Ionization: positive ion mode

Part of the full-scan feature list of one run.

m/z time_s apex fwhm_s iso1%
177.052 384 5.5e1 61 -
297.078 384 3.6e1 12 -
545.215 384 8.4e1 3 -
601.133 384 3.2e1 5 -
142.987 385 4.5e1 17 -
187.920 385 2.3e1 6 -
111.520 386 2.8e1 8 -
153.958 386 2.6e1 15 -
140.995 387 6.3e1 5 -
128.950 388 4.2e1 16 -
147.933 388 8.6e1 75 -
110.976 388 2.4e1 9 -
126.966 389 3.1e1 32 -
133.930 391 3.2e1 45 -
114.957 392 3.8e1 3 -
174.960 392 2.4e1 4 -
116.965 394 2.7e1 4 -
142.987 395 4.2e1 7 -
185.926 396 2.4e1 7 -
182.961 396 6.1e1 33 -
114.956 396 4.7e1 24 -
297.078 396 3.4e1 17 -
135.926 396 2.8e1 8 -
119.960 396 2.5e1 6 -
155.971 396 2.3e1 7 -
357.126 397 4.6e1 3 24
663.264 398 6.3e1 4 -
149.021 398 5.3e1 18 -
153.956 398 2.6e1 4 -
422.170 399 5.8e1 3 -
495.217 399 4.1e1 4 -
174.954 399 2.7e1 10 -
647.267 399 6.3e1 4 -
100.958 399 3.7e1 9 -
519.196 399 2.5e1 4 -
114.960 400 3.6e1 7 -
206.066 400 3.9e1 4 -
142.986 400 3.4e1 3 -
153.959 401 2.6e1 8 -
140.991 401 9.2e1 7 -
